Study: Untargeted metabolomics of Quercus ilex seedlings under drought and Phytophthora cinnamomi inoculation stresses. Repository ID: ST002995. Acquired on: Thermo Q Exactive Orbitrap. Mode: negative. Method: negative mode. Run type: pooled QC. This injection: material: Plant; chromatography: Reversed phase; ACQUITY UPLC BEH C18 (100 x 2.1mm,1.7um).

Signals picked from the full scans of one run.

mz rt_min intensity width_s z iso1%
307.116 8.47 5.3e5 3 - -
445.244 8.48 2.6e6 4 1 21
216.928 8.48 9.9e5 90 - -
513.231 8.48 5.1e5 3 - -
78.959 8.49 2.1e6 10 - -
154.928 8.49 4.7e5 88 - -
577.286 8.51 3.8e6 6 1 30
287.223 8.51 2.8e6 4 1 19
144.923 8.51 2.4e6 104 - -
645.274 8.51 7.9e5 5 1 28
266.919 8.52 2.1e6 95 - -
603.244 8.52 5.6e5 3 - -
389.291 8.53 1.2e6 7 - -
112.819 8.53 6.2e5 15 - -
497.260 8.55 5.0e5 5 - -
555.281 8.55 4.5e5 4 - -
619.331 8.56 1.3e6 4 1 30
839.183 8.56 7.5e5 3 - -
505.337 8.56 4.6e5 5 - -
210.077 8.57 5.3e5 3 - -
559.276 8.59 1.5e6 3 1 36
255.106 8.59 1.0e6 4 - -
281.139 8.59 6.3e5 3 - -
363.275 8.59 6.3e5 3 - -
937.181 8.60 2.3e6 4 1 59
357.264 8.60 2.2e6 5 1 19
891.175 8.60 1.4e6 3 1 46
955.139 8.60 8.1e5 3 1 56
429.150 8.62 4.8e6 3 1 20
236.105 8.62 4.8e6 3 1 14
221.154 8.62 4.2e6 3 1 14
391.152 8.62 2.6e6 3 - -
220.146 8.62 1.8e6 3 - -
413.134 8.62 1.4e6 3 - -
497.138 8.62 1.2e6 4 - -
565.125 8.62 7.9e5 3 - -
481.122 8.62 6.2e5 3 - -
329.152 8.62 5.4e5 4 - -
423.134 8.62 5.4e5 3 - -
351.134 8.62 5.2e5 3 - -
491.121 8.62 4.8e5 3 - -
113.153 8.62 4.3e5 18 - -
112.982 8.63 3.0e6 20 - -
89.024 8.63 1.3e6 9 - -
447.260 8.63 1.0e6 7 - -
601.323 8.64 2.7e6 4 1 30
543.281 8.64 1.0e6 5 1 30
311.186 8.64 8.0e5 4 - -
555.244 8.64 7.4e5 4 - -
353.160 8.64 7.0e5 3 - -
695.401 8.66 2.5e6 3 1 43
131.944 8.66 1.6e6 16 - -
763.388 8.66 1.1e6 3 1 38
519.223 8.66 5.5e5 3 - -
685.344 8.66 4.9e5 5 1 45
535.276 8.68 9.7e5 4 - -
112.982 8.70 2.7e6 15 - -
827.443 8.70 1.5e6 3 - -
513.270 8.70 6.9e5 4 - -
265.144 8.70 4.7e5 5 - -
697.417 8.71 4.4e5 3 - -
89.024 8.72 1.2e6 4 - -
313.072 8.74 1.6e6 4 - -
937.181 8.75 3.1e6 4 1 48
549.328 8.75 9.7e5 5 1 37
891.175 8.75 9.2e5 3 - -
955.139 8.75 7.9e5 4 1 58
511.254 8.75 7.1e5 3 - -
845.169 8.75 6.6e5 3 - -
112.982 8.76 2.8e6 15 - -
645.274 8.76 1.2e6 4 1 38
112.972 8.78 4.6e5 10 - -
78.959 8.79 2.0e6 24 - -
243.160 8.79 1.1e6 3 - -
194.082 8.81 1.9e6 4 - -
827.443 8.81 1.4e6 3 - -
308.075 8.81 7.8e5 3 - -
587.250 8.81 6.2e5 4 - -
187.134 8.81 5.8e5 3 - -
575.271 8.82 8.5e5 4 1 35
144.923 8.83 2.6e6 19 - -
549.255 8.83 1.1e6 4 - -
390.294 8.85 1.0e6 5 - -
695.401 8.86 2.4e6 3 1 39
212.911 8.86 1.7e6 28 - -
131.944 8.86 1.7e6 12 1 10
313.238 8.86 1.2e6 4 1 21
114.934 8.86 1.2e6 217 - -
99.926 8.86 1.1e6 38 - -
390.901 8.86 9.7e5 58 - -
763.388 8.86 9.3e5 3 1 39
391.306 8.87 3.0e6 5 1 27
456.219 8.87 2.9e6 3 - -
112.982 8.87 2.8e6 23 - -
112.819 8.87 7.7e5 5 - -
543.281 8.87 7.6e5 5 1 31
384.884 8.87 6.6e5 45 - -
284.916 8.87 6.4e5 90 - -
895.431 8.87 6.1e5 8 1 42
656.885 8.87 5.6e5 80 - -
